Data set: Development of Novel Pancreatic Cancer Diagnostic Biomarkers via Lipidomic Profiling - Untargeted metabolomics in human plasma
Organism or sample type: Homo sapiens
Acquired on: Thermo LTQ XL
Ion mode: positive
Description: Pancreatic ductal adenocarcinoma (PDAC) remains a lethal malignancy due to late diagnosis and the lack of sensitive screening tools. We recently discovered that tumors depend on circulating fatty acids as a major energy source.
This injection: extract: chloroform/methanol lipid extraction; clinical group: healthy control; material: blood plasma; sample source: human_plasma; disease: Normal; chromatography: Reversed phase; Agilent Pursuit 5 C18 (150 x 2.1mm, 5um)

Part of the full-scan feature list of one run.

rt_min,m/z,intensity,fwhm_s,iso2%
1.63,103.111,2.2e7,154,-
1.63,79.075,4.9e6,111,-
1.70,398.240,9.6e6,17,-
1.70,376.258,4.5e7,10,-
1.70,393.285,2.5e7,14,-
1.70,61.064,1.4e7,142,-
1.82,145.017,1.5e6,81,-
1.89,205.074,2.0e6,79,-
1.93,286.143,1.1e6,6,-
1.97,189.096,7.0e5,14,-
2.02,121.122,4.7e7,20,-
2.09,135.101,1.2e6,69,-
2.13,260.193,6.3e5,4,-
2.22,260.236,4.1e6,7,-
2.63,121.122,4.6e7,94,-
2.71,302.143,1.2e6,49,-
2.80,288.289,3.9e6,11,-
2.85,313.143,1.3e6,4,-
2.86,281.171,5.9e6,7,-
2.86,185.117,1.5e6,8,-
2.88,259.190,1.9e7,8,-
2.88,276.216,1.6e6,6,-
2.93,260.236,3.6e6,6,-
2.96,205.085,5.4e6,54,-
2.98,279.158,2.5e7,53,-
2.98,301.140,9.0e6,49,-
2.98,135.101,1.0e6,6,-
3.04,393.310,2.7e7,6,-
3.04,415.292,1.3e6,3,-
3.07,288.289,2.1e6,8,-
3.11,149.023,4.3e6,52,-
3.11,290.283,4.3e6,8,-
3.26,304.247,1.1e7,5,-
3.26,309.202,9.2e6,5,-
3.26,111.116,4.3e6,6,-
3.27,199.169,2.0e7,5,-
3.27,287.221,1.7e7,5,-
3.36,302.143,1.2e6,23,-
3.36,135.101,8.8e5,28,-
3.40,281.171,1.3e6,25,-
3.47,468.307,2.5e6,5,-
3.47,104.115,1.1e6,48,-
3.49,260.193,7.2e5,10,-
3.60,494.323,4.2e6,5,-
3.71,316.320,1.5e6,11,-
3.71,568.338,1.2e6,3,-
3.73,544.338,2.1e6,5,-
3.79,520.338,1.5e7,5,-
3.79,542.319,8.3e5,3,-
3.81,478.291,1.3e6,3,-
3.87,288.267,1.4e6,4,-
3.87,214.252,1.1e6,8,-
3.87,135.101,6.5e5,5,-
3.93,518.319,1.1e6,12,-
3.93,522.353,8.5e5,2,-
3.97,496.337,2.9e7,7,4
4.06,522.353,1.3e7,5,-
4.10,230.247,5.2e6,19,-
4.13,301.140,4.2e6,21,-
4.13,318.315,1.6e6,9,-
4.14,316.320,2.0e6,7,-
4.15,480.343,3.8e6,4,-
4.17,256.263,1.0e7,4,-
4.18,279.158,1.8e7,23,-
4.18,325.309,7.8e6,13,-
4.18,343.319,4.9e6,14,-
4.18,365.301,1.6e6,7,-
4.18,283.262,1.3e6,8,-
4.21,510.354,2.1e6,3,-
4.22,199.169,1.1e6,3,-
4.23,205.085,3.3e6,23,-
4.25,482.360,3.5e6,3,-
4.26,282.278,8.2e6,4,-
4.26,269.226,3.0e6,4,-
4.28,228.232,1.8e7,4,-
4.28,270.278,3.1e6,4,-
4.34,199.168,1.2e6,11,-
4.34,280.161,3.0e6,23,-
4.34,391.283,1.4e6,3,-
4.35,283.274,2.0e6,3,-
4.35,284.294,1.5e6,2,-
4.38,546.351,2.3e6,4,-
4.42,524.369,1.4e7,6,5
4.47,298.309,1.2e7,3,-
4.50,242.247,3.8e6,4,-
4.54,270.278,1.7e7,3,-
4.54,301.140,3.2e6,10,-
4.54,324.325,1.4e6,2,-
4.55,149.023,3.8e6,22,-
4.62,284.294,3.0e6,4,-
4.62,413.265,2.9e6,13,-
4.66,391.283,2.7e7,11,-
4.68,473.316,1.9e6,3,-
4.69,371.315,4.7e6,6,-
4.70,424.341,1.5e6,9,-
4.70,310.310,1.5e6,2,-
4.73,312.325,3.5e6,4,-
4.76,256.263,4.4e7,5,-
4.76,298.310,2.2e6,4,-
4.77,279.158,1.6e7,41,-
